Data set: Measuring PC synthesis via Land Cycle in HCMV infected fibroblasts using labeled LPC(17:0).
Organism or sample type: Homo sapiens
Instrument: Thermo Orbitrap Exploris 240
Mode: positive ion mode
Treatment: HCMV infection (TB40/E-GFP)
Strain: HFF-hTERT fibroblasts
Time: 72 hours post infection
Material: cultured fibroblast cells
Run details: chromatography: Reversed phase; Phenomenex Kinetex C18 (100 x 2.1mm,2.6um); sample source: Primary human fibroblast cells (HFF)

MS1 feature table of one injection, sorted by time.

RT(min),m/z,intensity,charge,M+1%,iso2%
11.24,1659.443,1.2e5,-,-,-
11.24,598.491,1.2e5,-,-,-
11.25,856.739,7.7e5,1,39,18
11.25,923.826,4.4e5,1,40,-
11.25,855.666,2.1e5,1,66,-
11.25,621.582,1.5e5,-,-,-
11.25,484.384,1.4e5,-,-,-
11.25,339.345,1.4e5,-,-,-
11.25,757.674,1.0e5,-,-,-
11.25,1289.120,1.0e5,1,116,-
11.25,1209.983,9.6e4,-,-,-
11.26,453.225,9.6e4,-,-,-
11.26,939.850,9.5e4,-,-,-
11.27,1023.942,1.8e5,1,94,44
11.28,922.822,6.3e5,-,-,-
11.28,885.673,5.6e5,1,69,-
11.28,773.663,4.4e5,1,53,18
11.28,863.691,4.1e5,1,68,25
11.28,907.728,2.1e5,-,-,-
11.28,886.786,1.6e5,-,-,-
11.28,1009.925,1.3e5,-,-,-
11.28,952.799,1.1e5,-,-,-
11.28,944.799,1.0e5,-,-,-
11.29,882.755,6.1e5,1,73,-
11.29,849.694,5.7e5,1,61,22
11.29,1292.405,1.7e5,1,72,-
11.29,811.679,1.3e5,-,-,-
11.29,442.295,1.0e5,-,-,-
11.29,1290.406,9.5e4,1,117,-
11.30,914.817,3.0e5,1,72,-
11.30,950.793,3.0e5,-,-,-
11.30,563.428,2.3e5,1,46,-
11.30,923.765,1.3e5,-,-,-
11.30,887.711,1.0e5,-,-,-
11.31,441.225,4.7e5,-,-,-
11.31,1424.391,3.9e5,1,132,-
11.31,1430.388,1.2e5,-,-,-
11.31,910.749,1.2e5,1,68,-
11.31,647.522,1.1e5,-,-,-
11.34,1429.389,1.8e5,-,-,-
11.34,617.527,1.6e5,1,45,-
11.34,568.363,1.5e5,-,-,-
11.35,872.806,2.4e5,1,61,-
11.35,369.352,2.3e5,1,35,-
11.35,998.860,1.7e5,1,62,-
11.35,917.835,1.4e5,-,-,-
11.35,442.228,1.3e5,-,-,-
11.35,813.694,1.2e5,-,-,-
11.36,520.363,1.7e5,-,-,-
11.38,850.786,1.9e5,1,60,-
11.39,864.802,9.2e5,1,50,-
11.39,836.771,4.3e5,1,56,-
11.39,1052.943,2.0e5,1,69,-
11.39,815.653,1.3e5,1,50,-
11.39,978.905,1.3e5,1,58,-
11.39,727.662,1.2e5,-,-,-
11.39,1175.331,1.2e5,2,90,-
11.39,964.833,1.0e5,-,-,-
11.39,629.555,9.8e4,-,-,-
11.40,894.810,3.0e5,1,60,-
11.42,393.291,9.6e4,-,-,-
11.44,891.684,9.0e5,1,57,36
11.44,943.697,3.7e5,1,58,29
11.44,423.214,2.3e5,-,-,-
11.44,526.316,1.3e5,-,-,-
11.44,933.667,1.3e5,-,-,-
11.45,999.942,4.0e5,1,49,-
11.45,884.769,2.6e5,1,61,-
11.45,1207.040,2.1e5,-,-,-
11.45,1728.427,1.9e5,1,105,-
11.45,849.774,1.8e5,-,-,-
11.45,1220.048,1.8e5,-,-,-
11.45,1046.817,1.5e5,1,79,-
11.45,913.770,1.4e5,-,-,-
11.45,616.463,1.4e5,-,-,-
11.45,485.273,1.4e5,-,-,-
11.45,1723.476,1.2e5,-,-,-
11.45,908.770,1.1e5,-,-,-
11.45,761.589,1.0e5,-,-,-
11.46,338.342,5.2e5,-,-,-
11.46,862.786,4.8e5,1,66,-
11.46,876.799,2.5e5,1,61,-
11.46,448.269,1.4e5,-,-,-
11.46,918.845,9.5e4,-,-,-
11.47,832.739,5.7e5,1,62,-
11.47,625.237,1.8e5,-,-,-
11.47,682.671,1.2e5,-,-,-
11.47,490.228,1.0e5,-,-,-
11.48,1755.450,4.0e5,1,55,-
11.48,1749.489,2.6e5,1,82,81
11.48,1754.446,2.1e5,-,-,-
11.48,1004.921,2.1e5,-,-,-
11.48,1221.058,1.6e5,-,-,-
11.48,355.070,1.0e5,-,-,-
11.49,699.630,3.2e5,-,-,-
11.49,1031.683,2.0e5,-,-,-
11.49,833.241,1.5e5,-,-,-
11.49,512.264,1.5e5,-,-,-
11.49,479.393,1.1e5,-,-,-
11.50,986.702,6.4e5,1,48,-
11.50,962.723,5.2e5,1,64,24
11.50,1034.800,3.0e5,-,-,-
11.50,1705.432,3.0e5,-,-,-
11.50,1700.478,3.0e5,1,47,-
11.50,920.827,3.0e5,1,71,-
11.51,910.785,8.6e5,1,64,-
11.51,959.683,5.7e5,1,60,43
11.51,1037.700,3.8e5,1,72,-
11.51,879.745,3.6e5,1,71,-
11.51,671.621,2.4e5,-,-,-
11.51,963.692,2.0e5,-,-,-
11.51,1234.064,1.6e5,-,-,-
11.51,588.511,1.2e5,-,-,-
11.52,1105.689,2.4e5,-,-,-
11.52,586.452,1.4e5,-,-,-
11.53,1366.424,1.5e5,-,-,-
11.54,905.737,2.4e5,-,-,-
11.54,597.487,1.3e5,-,-,-
11.55,805.713,1.7e5,-,-,-
11.57,946.818,6.0e5,1,70,29
11.57,688.603,5.3e5,-,-,-
11.57,941.864,4.9e5,1,53,-
11.57,693.558,1.7e5,-,-,-
11.57,520.436,1.3e5,-,-,-
11.57,630.478,1.0e5,-,-,-
11.57,616.463,1.0e5,-,-,-
11.58,888.802,9.6e5,1,75,-
11.58,1011.942,6.7e5,1,83,33
11.58,1499.410,6.2e5,1,131,92
11.58,878.817,4.3e5,1,51,-
11.58,1498.409,3.3e5,-,-,-
11.58,772.697,2.2e5,1,60,-
11.58,890.425,2.0e5,1,57,-
11.58,427.173,1.8e5,-,-,-
11.58,790.560,1.7e5,-,-,-
11.58,1047.821,1.6e5,-,-,-
11.58,619.491,1.4e5,-,-,-
11.58,983.910,1.3e5,1,76,-
11.58,967.678,1.1e5,1,84,-
11.58,629.554,1.0e5,-,-,-
11.60,867.684,3.0e5,1,60,-
11.60,889.726,2.4e5,-,-,-
11.60,535.397,1.7e5,-,-,-
11.60,850.788,1.5e5,-,-,-
11.60,809.667,9.7e4,-,-,-
11.61,606.619,1.3e5,1,55,-
11.61,589.592,1.1e5,-,-,-
11.63,813.694,3.6e5,1,50,-
11.63,400.181,2.1e5,-,-,-
11.63,568.363,1.5e5,1,48,-
11.63,890.729,1.4e5,-,-,-
11.63,564.431,1.1e5,-,-,-
11.64,903.821,3.1e5,-,-,-
11.64,591.459,2.2e5,1,38,-
11.64,1006.879,2.0e5,1,77,-
11.64,600.521,1.6e5,-,-,-
11.64,483.272,1.6e5,-,-,-
11.64,621.629,1.6e5,1,45,-
11.64,450.358,1.3e5,-,-,-
11.64,920.770,1.2e5,-,-,-
11.65,722.681,3.0e5,1,43,-
11.65,1193.004,1.2e5,-,-,-
11.65,442.228,1.2e5,-,-,-
11.65,755.695,1.1e5,-,-,-
11.65,638.587,1.1e5,-,-,-
11.66,413.266,4.5e5,1,30,-
11.66,423.214,2.3e5,-,-,-
11.66,748.697,2.2e5,-,-,-
11.66,563.428,2.1e5,-,-,-
11.66,643.543,2.0e5,1,57,-
11.66,669.558,2.0e5,1,53,-
11.66,975.942,9.8e4,-,-,-
11.66,469.220,9.5e4,-,-,-
11.67,664.603,4.2e5,1,53,-
11.67,520.363,1.9e5,-,-,-
11.67,639.591,1.4e5,-,-,-
11.68,839.710,3.4e5,1,62,-
11.68,875.825,1.6e5,-,-,-
11.68,479.392,9.9e4,-,-,-
11.69,1071.812,1.4e5,2,158,-
11.70,852.802,5.5e5,1,48,-
11.70,509.456,2.4e5,-,-,-
11.70,1671.453,1.9e5,-,-,-
11.70,542.426,1.6e5,-,-,-
11.70,771.677,1.6e5,-,-,-
11.70,1073.309,1.5e5,-,-,-
11.71,838.787,5.3e5,1,64,-
11.71,699.652,2.6e5,-,-,-
11.71,1233.059,1.8e5,-,-,-
11.71,761.220,1.8e5,-,-,-
11.71,727.662,1.7e5,-,-,-
11.71,498.400,1.5e5,-,-,-
11.72,935.685,4.8e5,1,52,-
11.72,963.706,3.3e5,-,-,-
11.72,1249.849,2.2e5,-,-,-
11.72,235.169,2.2e5,-,-,-
11.72,939.693,1.8e5,-,-,-
11.72,523.472,1.8e5,-,-,-
11.72,479.319,1.4e5,-,-,-
11.72,341.269,1.2e5,-,-,-
